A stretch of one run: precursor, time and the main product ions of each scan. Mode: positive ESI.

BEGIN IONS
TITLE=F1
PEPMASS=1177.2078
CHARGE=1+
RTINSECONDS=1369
906.123 175
965.999 291
1017.298 126
1040.130 220
1054.146 383
1070.301 138
1088.923 162
1118.074 149
1128.080 347
1142.178 589
1144.124 503
1149.874 127
1159.687 222
1160.303 999
END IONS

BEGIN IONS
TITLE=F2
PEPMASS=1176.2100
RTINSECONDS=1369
730.117 127
965.160 265
1039.156 513
1053.133 331
1069.021 214
1088.084 127
1091.175 101
1098.963 90
1127.214 393
1130.672 102
1141.144 774
1143.491 124
1148.086 96
1159.135 999
END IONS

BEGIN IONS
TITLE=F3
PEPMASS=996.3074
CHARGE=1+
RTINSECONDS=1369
147.066 39
149.045 157
221.083 37
223.064 112
225.043 112
266.999 166
281.051 316
285.009 455
299.061 269
341.017 427
355.070 999
359.028 421
415.036 48
429.088 104
END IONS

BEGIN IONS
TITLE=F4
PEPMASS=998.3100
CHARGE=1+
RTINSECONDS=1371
149.045 235
266.998 188
281.051 350
285.009 515
299.061 318
341.017 410
342.018 191
343.016 172
355.070 999
356.070 457
357.067 420
359.028 410
360.028 182
361.025 173
END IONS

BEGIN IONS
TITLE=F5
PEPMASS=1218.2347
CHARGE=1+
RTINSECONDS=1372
684.996 613
736.535 464
824.989 263
879.115 330
974.744 244
1010.610 300
1055.269 310
1097.820 279
1104.953 332
1127.753 317
1130.328 422
1133.756 999
1158.526 434
1201.186 940
END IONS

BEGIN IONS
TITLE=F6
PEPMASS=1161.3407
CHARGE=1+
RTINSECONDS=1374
355.294 272
356.231 192
357.214 111
371.215 127
429.214 384
430.208 190
431.203 102
967.324 101
1103.152 178
1111.549 297
1112.321 182
1113.321 999
1127.535 197
1144.840 82
END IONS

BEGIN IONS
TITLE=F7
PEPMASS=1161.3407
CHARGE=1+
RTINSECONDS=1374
341.129 128
355.009 770
371.297 241
428.945 187
430.113 443
503.126 154
504.332 149
711.008 181
812.487 117
967.130 177
1100.851 115
1111.347 357
1112.422 999
1126.379 298
END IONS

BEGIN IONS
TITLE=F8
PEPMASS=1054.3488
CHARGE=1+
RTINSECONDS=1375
489.112 54
564.077 37
670.136 35
684.265 55
743.951 56
758.070 63
803.674 41
832.082 168
892.120 299
965.216 69
966.154 999
1022.278 41
1036.212 94
1037.438 55
END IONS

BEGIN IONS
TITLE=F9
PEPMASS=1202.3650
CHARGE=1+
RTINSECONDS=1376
281.039 601
644.219 415
759.628 376
856.936 376
907.383 505
1026.981 836
1041.142 378
1070.794 341
1071.778 328
1113.033 383
1115.294 502
1143.214 470
1185.127 999
1186.162 377
END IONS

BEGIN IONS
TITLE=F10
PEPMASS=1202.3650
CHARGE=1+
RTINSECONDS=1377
355.078 594
650.944 371
661.440 459
768.721 589
812.453 334
1026.087 999
1032.187 377
1039.934 787
1114.413 986
1127.698 405
1141.902 534
1157.161 299
1183.987 427
1185.151 370
END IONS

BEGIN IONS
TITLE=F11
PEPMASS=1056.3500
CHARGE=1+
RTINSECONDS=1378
578.519 180
671.258 197
720.941 270
804.440 290
894.115 223
936.080 218
968.250 999
971.464 335
996.803 179
1010.558 213
1033.956 226
1038.079 262
1038.909 787
1040.315 239
END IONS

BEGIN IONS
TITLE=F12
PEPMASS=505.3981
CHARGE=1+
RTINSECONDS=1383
97.077 860
181.189 963
213.110 999
235.214 897
291.211 791
359.964 867
378.753 892
402.650 992
405.926 740
498.892 785
END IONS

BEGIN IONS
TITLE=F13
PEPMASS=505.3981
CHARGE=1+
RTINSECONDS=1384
221.240 98
235.196 84
283.218 121
405.268 95
417.179 177
445.262 241
447.419 128
459.438 107
469.380 163
487.363 999
488.345 311
491.909 117
496.806 990
497.509 331
END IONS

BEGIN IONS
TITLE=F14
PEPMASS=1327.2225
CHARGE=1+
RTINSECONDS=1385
1027.013 120
1101.038 191
1115.224 236
1174.920 169
1188.201 145
1189.157 771
1203.224 231
1205.195 164
1221.026 303
1276.420 113
1277.195 999
1292.140 180
1293.228 758
1310.191 138
END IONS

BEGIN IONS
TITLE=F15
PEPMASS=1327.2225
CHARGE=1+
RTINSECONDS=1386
1026.026 107
1100.163 413
1114.292 136
1187.208 138
1188.278 849
1202.196 227
1203.619 222
1204.238 225
1220.286 102
1275.358 193
1276.212 999
1291.314 207
1292.272 589
1309.128 247
END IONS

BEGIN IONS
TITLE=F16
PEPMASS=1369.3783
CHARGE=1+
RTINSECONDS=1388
325.044 78
341.102 116
355.080 328
356.164 134
357.042 105
429.145 315
430.150 246
431.179 175
445.166 76
503.201 165
504.176 93
1319.439 99
1334.265 254
1335.320 999
END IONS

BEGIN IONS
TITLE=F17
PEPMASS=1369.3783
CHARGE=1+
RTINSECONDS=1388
281.059 98
341.063 157
355.022 300
356.173 125
371.164 77
429.071 410
430.137 178
445.131 66
503.193 157
504.153 123
1318.076 81
1332.068 44
1333.018 123
1334.207 999
END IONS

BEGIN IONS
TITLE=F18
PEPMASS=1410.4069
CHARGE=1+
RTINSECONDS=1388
595.428 216
619.593 557
671.024 408
1059.367 234
1188.212 221
1219.086 217
1323.196 225
1326.219 180
1327.015 208
1353.694 553
1356.216 304
1363.308 999
1392.059 455
1393.147 501
END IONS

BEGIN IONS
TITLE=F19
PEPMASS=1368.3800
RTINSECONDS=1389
281.049 187
325.027 137
326.984 56
341.107 297
355.084 834
371.209 147
415.060 48
429.098 865
445.195 158
503.118 436
577.098 74
1317.006 62
1332.672 999
1333.523 925
END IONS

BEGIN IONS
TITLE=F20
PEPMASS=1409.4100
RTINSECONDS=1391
652.160 337
709.239 453
950.159 449
998.886 567
1084.011 405
1088.018 317
1099.096 923
1258.188 693
1313.353 696
1321.305 570
1343.389 251
1350.652 999
1374.204 499
1390.184 712
END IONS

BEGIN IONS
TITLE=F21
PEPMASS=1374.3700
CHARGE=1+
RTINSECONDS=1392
239.987 408
294.770 464
417.362 467
480.538 540
588.534 447
611.699 487
654.522 529
707.100 444
774.969 470
839.376 501
905.310 468
1304.041 444
1322.219 593
1359.311 999
END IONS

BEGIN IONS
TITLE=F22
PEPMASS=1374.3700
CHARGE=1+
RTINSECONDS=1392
431.088 285
1338.394 386
1339.383 999
END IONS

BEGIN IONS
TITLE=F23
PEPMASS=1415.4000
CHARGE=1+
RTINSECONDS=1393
689.422 571
699.775 427
1045.137 471
1099.415 466
1201.076 710
1222.844 385
1223.683 683
1278.614 977
1309.598 416
1314.213 460
1329.776 866
1354.912 989
1380.745 601
1397.115 999
END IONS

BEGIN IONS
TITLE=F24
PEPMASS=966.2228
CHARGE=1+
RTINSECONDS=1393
147.065 176
149.045 899
167.055 163
221.084 633
225.043 246
239.095 271
281.051 200
299.061 178
311.294 137
400.984 173
460.951 359
534.969 528
594.936 602
668.955 999
END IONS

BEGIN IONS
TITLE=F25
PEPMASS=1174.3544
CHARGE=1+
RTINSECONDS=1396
342.109 308
355.082 580
356.209 317
429.185 999
666.987 285
863.826 352
946.298 300
999.154 285
1087.153 751
1090.642 364
1111.241 399
1112.381 297
1156.783 298
1157.700 540
END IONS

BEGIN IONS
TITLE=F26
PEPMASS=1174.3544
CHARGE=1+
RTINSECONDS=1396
429.135 409
864.530 218
951.885 647
1010.958 251
1011.958 311
1050.004 201
1062.801 207
1086.054 999
1089.806 257
1114.002 439
1114.803 271
1154.234 327
1155.828 254
1156.962 370
END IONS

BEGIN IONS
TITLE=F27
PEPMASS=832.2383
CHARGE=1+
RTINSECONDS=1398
149.045 310
221.084 470
225.043 173
239.095 170
266.999 83
281.051 439
285.009 216
299.062 371
341.017 229
344.977 87
355.070 999
359.028 212
400.985 121
415.037 233
END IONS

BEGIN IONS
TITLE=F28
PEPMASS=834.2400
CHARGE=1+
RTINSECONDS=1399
149.045 513
221.084 622
225.043 274
239.095 227
281.051 515
283.048 207
285.010 263
299.062 454
341.017 231
355.070 999
356.070 504
357.067 683
415.036 208
417.035 211
END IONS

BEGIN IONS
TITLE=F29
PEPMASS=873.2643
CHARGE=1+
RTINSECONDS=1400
309.215 999
383.249 287
455.410 263
601.454 186
633.755 241
705.561 188
741.490 288
812.651 334
829.614 357
836.732 234
837.662 395
842.707 220
855.118 455
855.932 389
END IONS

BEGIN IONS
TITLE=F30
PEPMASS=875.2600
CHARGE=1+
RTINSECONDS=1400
355.064 687
483.433 341
532.006 276
566.229 281
597.454 422
636.145 225
724.621 357
804.895 249
815.178 793
830.802 379
839.442 336
842.889 287
857.365 999
858.274 608
END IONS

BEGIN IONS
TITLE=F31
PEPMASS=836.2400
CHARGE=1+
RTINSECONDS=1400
149.045 518
221.084 519
222.084 236
223.080 282
281.051 359
283.048 343
299.062 293
301.059 311
355.070 544
356.070 501
357.067 999
358.068 361
359.063 281
417.034 228
END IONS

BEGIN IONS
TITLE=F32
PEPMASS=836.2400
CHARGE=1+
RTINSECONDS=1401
267.009 70
281.086 143
282.075 117
283.172 183
355.124 551
356.152 530
357.115 999
358.114 401
359.098 299
431.116 142
505.125 171
506.157 105
507.111 113
819.340 84
END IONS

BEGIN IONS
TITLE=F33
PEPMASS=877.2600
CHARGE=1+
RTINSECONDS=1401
245.031 269
354.997 299
474.916 226
577.533 354
579.463 273
643.464 290
728.161 227
789.967 327
792.386 223
817.438 999
846.498 365
850.593 242
859.902 680
866.862 254
END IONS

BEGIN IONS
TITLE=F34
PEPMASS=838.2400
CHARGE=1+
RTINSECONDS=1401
149.045 509
151.042 274
221.085 420
223.081 417
281.051 246
283.048 455
287.007 256
301.059 409
343.015 245
355.070 270
356.071 376
357.068 999
358.068 706
359.065 658
END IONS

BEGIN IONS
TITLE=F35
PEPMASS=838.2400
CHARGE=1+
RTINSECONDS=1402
281.042 90
282.007 90
283.009 179
284.034 100
355.062 200
356.075 281
357.067 788
358.043 553
359.042 582
360.036 169
361.040 91
433.084 103
507.104 134
838.246 999
END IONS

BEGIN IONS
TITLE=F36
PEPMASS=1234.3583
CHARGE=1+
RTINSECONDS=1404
281.118 161
342.136 103
355.173 236
429.111 391
430.145 285
503.192 258
504.216 120
1147.143 151
1185.355 214
1186.372 999
1199.797 89
1200.493 267
1218.061 111
1225.761 95
END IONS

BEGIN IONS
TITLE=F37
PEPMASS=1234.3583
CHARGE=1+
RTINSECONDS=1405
280.984 232
340.984 254
355.118 411
371.141 154
428.977 351
444.966 80
503.075 348
1162.636 114
1174.732 116
1184.354 355
1185.277 999
1199.461 285
1217.002 104
1218.270 148
END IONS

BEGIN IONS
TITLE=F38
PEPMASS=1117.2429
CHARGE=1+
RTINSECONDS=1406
329.046 135
595.437 115
623.556 143
865.087 164
1028.023 124
1029.087 194
1030.072 999
1069.396 109
1070.306 149
1074.913 612
1076.055 298
1076.949 263
1090.657 171
1099.982 299
END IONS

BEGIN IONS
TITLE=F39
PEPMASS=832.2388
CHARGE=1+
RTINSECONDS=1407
149.045 315
221.084 435
225.043 182
239.095 161
266.999 80
281.051 410
285.009 222
299.062 353
341.018 232
344.976 85
355.070 999
359.028 208
400.985 117
415.036 245
END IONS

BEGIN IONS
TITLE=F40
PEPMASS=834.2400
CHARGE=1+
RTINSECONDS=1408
149.045 511
221.084 678
225.043 231
239.095 212
281.051 410
282.051 181
283.048 192
285.009 225
299.061 410
341.017 248
355.070 999
356.070 458
357.067 640
359.028 211
END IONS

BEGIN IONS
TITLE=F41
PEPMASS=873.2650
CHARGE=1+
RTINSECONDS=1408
500.422 179
627.786 184
669.692 293
769.953 164
809.563 206
812.866 413
813.597 178
819.269 190
829.741 202
836.910 267
839.744 200
854.862 999
855.734 920
856.834 600
END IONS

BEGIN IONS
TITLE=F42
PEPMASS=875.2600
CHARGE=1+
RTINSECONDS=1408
495.160 372
541.975 364
575.685 999
577.553 304
590.282 412
678.269 308
777.800 343
814.861 375
833.476 323
840.385 570
856.933 740
859.071 298
860.826 440
863.702 556
END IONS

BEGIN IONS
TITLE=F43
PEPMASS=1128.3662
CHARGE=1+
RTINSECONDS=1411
299.001 283
355.018 265
429.089 266
435.117 312
502.651 355
503.260 407
823.352 283
878.954 259
967.149 494
1033.015 283
1041.102 999
1071.834 257
1110.825 496
1111.800 759
END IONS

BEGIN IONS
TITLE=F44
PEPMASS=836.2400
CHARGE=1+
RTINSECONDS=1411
269.079 79
281.088 162
282.170 98
283.150 155
343.184 83
355.178 574
356.137 622
357.133 999
358.104 429
359.077 306
505.137 119
506.238 156
507.237 101
819.172 80
END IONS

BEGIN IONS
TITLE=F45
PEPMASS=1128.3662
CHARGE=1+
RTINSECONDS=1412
355.069 170
503.058 100
958.235 114
966.296 327
985.255 154
1040.022 335
1043.455 265
1066.424 104
1068.903 226
1071.217 146
1085.858 158
1088.203 129
1110.026 320
1110.998 999
END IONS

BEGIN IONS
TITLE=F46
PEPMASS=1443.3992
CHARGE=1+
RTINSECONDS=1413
341.018 151
355.058 362
356.105 92
357.074 87
429.087 297
430.090 174
431.109 150
445.145 61
503.109 204
504.102 76
505.080 102
1407.136 74
1408.416 306
1409.281 999
END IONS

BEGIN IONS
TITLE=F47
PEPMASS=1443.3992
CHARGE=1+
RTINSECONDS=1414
324.970 76
341.089 176
354.987 364
356.083 101
371.188 74
429.051 414
430.067 194
445.059 71
503.080 219
504.092 121
1392.124 72
1406.909 93
1407.578 303
1408.373 999
END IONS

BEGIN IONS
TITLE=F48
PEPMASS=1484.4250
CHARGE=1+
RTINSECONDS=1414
375.033 561
912.662 433
1014.949 738
1136.860 567
1237.688 555
1247.532 730
1395.163 595
1396.205 463
1397.252 370
1400.533 928
1416.844 935
1426.823 999
1466.858 423
1468.335 529
END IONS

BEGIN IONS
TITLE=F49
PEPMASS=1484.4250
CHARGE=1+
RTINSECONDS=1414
593.187 333
817.035 398
1271.103 500
1313.732 436
1352.141 288
1392.247 314
1393.360 999
1394.033 338
1397.053 479
1401.249 306
1416.490 288
1436.297 388
1446.966 496
1465.236 336
END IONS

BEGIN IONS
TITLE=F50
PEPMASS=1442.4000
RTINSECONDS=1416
324.965 81
326.958 37
341.022 99
355.123 460
359.155 44
371.161 80
429.088 607
445.230 98
503.198 298
519.233 44
577.264 47
1341.142 34
1406.043 369
1407.260 999
END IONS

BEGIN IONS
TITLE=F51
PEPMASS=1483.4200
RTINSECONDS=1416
651.262 383
987.223 251
1044.125 272
1184.043 553
1239.672 247
1340.222 199
1351.208 264
1369.422 207
1385.952 298
1393.395 354
1394.941 999
1430.532 315
1448.321 401
1465.222 270
END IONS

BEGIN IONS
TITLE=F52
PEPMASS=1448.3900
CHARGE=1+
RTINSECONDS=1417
93.863 811
110.038 744
204.012 803
336.939 782
370.137 867
393.391 834
640.044 748
658.385 805
661.034 913
799.859 832
852.376 857
1108.581 766
1108.895 999
1407.295 945
END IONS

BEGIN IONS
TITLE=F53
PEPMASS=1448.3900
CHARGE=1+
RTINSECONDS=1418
355.234 448
431.128 377
1412.752 914
1413.444 999
END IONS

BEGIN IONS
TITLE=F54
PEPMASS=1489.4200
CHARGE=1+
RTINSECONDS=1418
411.229 739
771.889 382
891.773 337
957.907 309
1045.312 276
1311.053 456
1342.053 423
1401.404 697
1428.392 999
1429.655 453
1444.971 292
1451.182 564
1453.531 417
1471.751 321
END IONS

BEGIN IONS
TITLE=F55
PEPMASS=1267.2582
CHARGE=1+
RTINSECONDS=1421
920.889 286
961.135 275
1098.033 229
1129.163 320
1180.002 271
1180.961 293
1183.528 288
1210.006 241
1217.324 485
1224.380 318
1232.540 460
1233.340 999
1250.372 582
1259.592 271
END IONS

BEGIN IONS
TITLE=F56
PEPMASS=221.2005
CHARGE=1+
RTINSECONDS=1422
109.111 92
111.064 94
125.137 89
133.133 80
161.088 535
162.070 251
163.066 183
165.091 110
175.165 150
179.223 113
180.043 125
193.225 147
203.095 999
204.139 109
END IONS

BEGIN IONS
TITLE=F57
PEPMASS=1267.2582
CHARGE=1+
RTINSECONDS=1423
357.281 201
789.006 337
818.370 243
925.111 187
1128.068 218
1160.191 328
1178.795 999
1179.889 310
1209.077 350
1216.281 548
1218.284 454
1232.298 448
1249.194 389
1250.094 320
END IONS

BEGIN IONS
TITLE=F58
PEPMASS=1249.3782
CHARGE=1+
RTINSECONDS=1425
340.915 318
429.262 671
504.209 555
741.767 285
1162.171 972
1165.428 907
1187.337 999
1190.203 490
1213.106 530
1215.422 376
1217.236 302
1219.317 434
1232.050 403
1233.006 328
END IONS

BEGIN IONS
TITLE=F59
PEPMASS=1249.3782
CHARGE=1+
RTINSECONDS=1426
355.107 231
429.078 403
504.222 250
952.216 261
953.295 373
1087.021 234
1161.023 999
1186.346 526
1213.550 380
1218.543 340
1224.487 268
1231.042 427
1232.048 669
1234.729 273
END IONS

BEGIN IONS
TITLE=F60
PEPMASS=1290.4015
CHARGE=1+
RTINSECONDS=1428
984.230 314
1041.868 399
1048.961 427
1090.788 319
1163.733 402
1186.731 384
1188.397 559
1201.407 893
1203.305 414
1206.578 358
1231.264 684
1261.318 416
1262.275 999
1273.150 483
END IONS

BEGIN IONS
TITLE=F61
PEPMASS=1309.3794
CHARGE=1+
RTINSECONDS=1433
281.052 97
341.063 115
355.036 399
356.100 174
429.080 242
430.141 152
431.163 104
504.303 135
505.172 122
1222.135 189
1223.274 93
1260.360 297
1261.386 999
1275.511 364
END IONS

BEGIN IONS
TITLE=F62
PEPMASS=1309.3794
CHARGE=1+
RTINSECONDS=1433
341.091 225
355.223 621
356.249 168
429.170 624
430.241 192
503.265 100
577.130 132
800.092 192
997.876 101
1240.985 139
1258.788 112
1259.705 261
1260.473 999
1274.527 142
END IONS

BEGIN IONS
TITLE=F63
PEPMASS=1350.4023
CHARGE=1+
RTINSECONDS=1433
356.072 395
987.873 350
1174.288 485
1175.332 999
1209.010 398
1243.313 358
1263.349 493
1266.404 339
1267.142 353
1307.326 560
1319.550 448
1334.185 608
1335.048 748
1342.489 443
END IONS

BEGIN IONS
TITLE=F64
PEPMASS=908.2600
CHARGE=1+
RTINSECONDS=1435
149.045 681
221.084 916
225.043 506
239.095 335
281.051 522
285.009 351
299.062 459
341.017 712
343.016 392
355.070 999
356.070 430
357.067 525
359.028 688
361.026 349
END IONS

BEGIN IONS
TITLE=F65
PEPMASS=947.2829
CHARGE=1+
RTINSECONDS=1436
355.178 128
592.830 132
652.390 172
737.430 151
800.971 189
863.590 249
871.898 188
888.386 187
904.761 136
914.160 153
930.123 717
931.103 999
931.906 702
940.354 203
END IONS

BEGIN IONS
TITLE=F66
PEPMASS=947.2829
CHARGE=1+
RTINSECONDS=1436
635.213 217
645.193 177
662.609 173
850.099 134
854.777 161
862.713 134
884.808 138
886.618 168
889.506 135
910.164 198
912.731 164
929.009 837
929.797 999
930.854 212
END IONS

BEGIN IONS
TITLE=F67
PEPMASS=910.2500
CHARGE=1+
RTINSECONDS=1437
149.045 882
221.084 956
223.080 415
225.043 530
281.051 466
341.018 500
342.017 421
343.016 733
355.070 719
356.071 591
357.067 999
359.031 499
360.029 415
361.026 699
END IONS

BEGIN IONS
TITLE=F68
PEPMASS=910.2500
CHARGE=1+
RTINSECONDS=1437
341.079 142
341.981 125
342.979 207
355.051 295
356.038 286
357.021 492
358.011 176
359.079 123
429.039 430
430.090 510
431.045 999
432.035 434
433.037 352
893.188 95
END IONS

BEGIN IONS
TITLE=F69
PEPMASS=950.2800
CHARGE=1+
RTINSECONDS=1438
372.068 314
504.047 465
727.772 493
787.286 485
863.160 306
887.177 578
901.918 307
904.856 533
905.845 686
910.780 487
911.973 408
932.973 999
934.602 409
944.827 867
END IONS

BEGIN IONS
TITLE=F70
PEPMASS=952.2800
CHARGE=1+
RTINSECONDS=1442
341.061 275
355.180 322
621.376 305
639.390 300
748.707 288
845.581 490
863.903 999
864.961 829
875.911 324
894.527 354
905.765 615
908.207 323
933.898 314
935.604 340
END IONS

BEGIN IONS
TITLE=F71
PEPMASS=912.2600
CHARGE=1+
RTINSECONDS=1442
896.200 742
897.189 999
END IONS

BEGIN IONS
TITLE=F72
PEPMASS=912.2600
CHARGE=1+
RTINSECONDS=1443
343.012 237
344.016 163
355.066 221
356.067 268
357.071 536
358.075 348
359.059 339
429.077 212
430.137 382
431.093 999
432.090 821
433.078 857
434.097 294
435.090 175
END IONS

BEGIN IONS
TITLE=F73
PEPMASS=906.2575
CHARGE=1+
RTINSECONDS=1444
149.045 453
221.084 683
225.043 388
239.095 227
266.999 108
281.051 438
285.009 294
299.061 407
341.017 713
355.070 999
359.028 658
400.984 176
415.036 202
429.088 329
END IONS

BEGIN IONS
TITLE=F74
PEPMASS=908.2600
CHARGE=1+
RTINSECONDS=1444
149.045 794
221.084 887
225.043 539
281.051 484
285.009 348
299.061 445
341.017 660
342.018 337
343.015 382
355.069 999
356.070 501
357.067 523
359.028 664
361.025 340
END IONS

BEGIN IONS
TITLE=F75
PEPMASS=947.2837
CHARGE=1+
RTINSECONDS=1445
463.346 173
617.662 175
631.453 163
694.389 199
770.454 241
797.307 254
816.894 204
819.630 241
861.924 339
878.940 223
888.110 228
911.891 402
929.173 999
930.090 247
END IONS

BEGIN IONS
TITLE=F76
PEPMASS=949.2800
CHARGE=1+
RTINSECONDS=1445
265.160 131
341.292 233
429.152 148
621.299 113
805.164 113
843.596 105
849.760 97
875.155 114
891.328 129
904.639 153
920.815 151
930.885 241
931.812 999
932.906 358
END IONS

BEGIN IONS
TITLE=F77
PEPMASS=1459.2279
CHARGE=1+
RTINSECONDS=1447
1161.009 99
1235.005 189
1248.249 89
1249.089 286
1263.115 102
1322.382 107
1323.079 434
1336.983 999
1353.120 189
1410.286 70
1411.126 402
1425.286 109
1427.019 122
1443.207 58
END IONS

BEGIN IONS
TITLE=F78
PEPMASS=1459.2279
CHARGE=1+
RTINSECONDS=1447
1160.009 122
1233.994 247
1247.128 77
1248.074 347
1262.192 155
1321.182 100
1322.080 546
1335.230 186
1336.107 999
1352.130 198
1410.122 493
1424.213 125
1426.151 132
1442.307 75
END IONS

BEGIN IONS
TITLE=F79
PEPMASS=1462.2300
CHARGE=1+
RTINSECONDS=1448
1236.062 94
1237.061 223
1250.192 93
1251.154 350
1265.262 118
1324.371 136
1325.237 426
1337.174 117
1338.271 244
1339.194 999
1355.314 202
1413.204 495
1427.347 168
1445.130 128
END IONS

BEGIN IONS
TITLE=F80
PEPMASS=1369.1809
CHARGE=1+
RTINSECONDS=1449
1087.200 24
1160.169 13
1161.127 55
1175.176 50
1247.333 12
1248.346 58
1249.214 343
1263.375 27
1336.615 169
1337.315 999
1353.197 110
END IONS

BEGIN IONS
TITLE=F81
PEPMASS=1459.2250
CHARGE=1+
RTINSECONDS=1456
1161.011 137
1235.020 300
1248.097 106
1249.052 459
1322.108 86
1323.089 563
1336.257 182
1337.154 999
1353.194 192
1411.016 383
1424.521 125
1425.318 406
1427.223 111
1443.111 72
END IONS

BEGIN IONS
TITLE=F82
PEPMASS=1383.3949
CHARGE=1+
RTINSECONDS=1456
355.170 358
356.061 144
356.979 115
429.186 362
430.160 197
431.108 84
503.225 238
504.187 109
505.101 81
1295.967 189
1333.622 266
1334.726 548
1335.524 999
1349.199 336
END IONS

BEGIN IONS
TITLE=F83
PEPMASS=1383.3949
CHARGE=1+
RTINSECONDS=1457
281.098 77
341.078 103
355.166 380
429.084 400
430.043 175
503.134 306
504.220 128
1096.299 89
1221.153 92
1295.061 367
1317.906 87
1333.046 302
1334.331 999
1348.390 218
END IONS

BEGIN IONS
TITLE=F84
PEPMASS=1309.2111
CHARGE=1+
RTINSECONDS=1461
1012.975 25
1027.061 48
1100.121 43
1101.094 155
1114.225 27
1115.136 78
1187.411 19
1188.279 92
1189.152 563
1203.092 28
1276.519 194
1277.234 999
1292.558 46
1293.211 221
END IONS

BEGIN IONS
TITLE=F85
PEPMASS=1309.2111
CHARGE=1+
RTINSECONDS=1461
1012.083 19
1025.012 21
1026.005 54
1099.125 45
1100.074 171
1113.183 28
1114.108 85
1187.179 90
1188.140 537
1202.157 29
1274.976 36
1276.104 999
1276.838 22
1292.131 273
END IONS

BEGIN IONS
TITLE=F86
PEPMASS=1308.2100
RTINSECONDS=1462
951.026 12
1011.006 27
1024.982 59
1099.008 195
1113.100 110
1186.481 68
1187.108 522
1201.286 36
1273.532 10
1275.087 999
1291.076 271
END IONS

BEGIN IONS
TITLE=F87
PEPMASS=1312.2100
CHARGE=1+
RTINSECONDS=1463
1029.125 46
1102.160 69
1103.158 180
1116.214 33
1117.246 89
1189.031 55
1190.277 150
1191.148 590
1191.755 31
1205.284 25
1278.548 195
1279.260 999
1294.660 85
1295.303 259
END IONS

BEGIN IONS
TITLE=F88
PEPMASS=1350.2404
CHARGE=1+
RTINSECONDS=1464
529.839 298
795.516 202
872.674 230
1159.056 216
1175.157 499
1187.739 211
1261.278 372
1262.981 415
1303.621 356
1307.815 233
1316.923 229
1332.955 999
1334.109 256
1339.361 309
END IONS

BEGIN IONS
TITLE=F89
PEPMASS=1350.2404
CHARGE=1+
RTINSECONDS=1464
777.135 493
942.867 658
998.940 413
1174.334 809
1201.298 493
1262.356 617
1265.562 669
1271.890 590
1289.291 389
1301.816 457
1315.255 824
1328.117 349
1332.035 999
1333.080 777
END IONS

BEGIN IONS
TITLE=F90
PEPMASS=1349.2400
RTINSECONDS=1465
852.687 387
952.637 356
1121.640 331
1186.540 384
1187.178 329
1255.735 262
1261.086 760
1264.195 999
1289.803 366
1292.588 284
1303.891 303
1305.756 272
1331.314 624
1339.714 340
END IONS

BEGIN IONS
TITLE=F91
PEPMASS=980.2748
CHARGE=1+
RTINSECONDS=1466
149.045 902
221.084 938
225.043 654
239.095 351
281.051 999
285.009 343
299.062 819
341.018 775
342.018 425
355.070 836
356.070 467
359.028 695
360.029 360
415.036 401
END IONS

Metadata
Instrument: LTQ Velos ETD
Run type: blank
Method: LC-MS/MS lipidomics, positive mode
Project: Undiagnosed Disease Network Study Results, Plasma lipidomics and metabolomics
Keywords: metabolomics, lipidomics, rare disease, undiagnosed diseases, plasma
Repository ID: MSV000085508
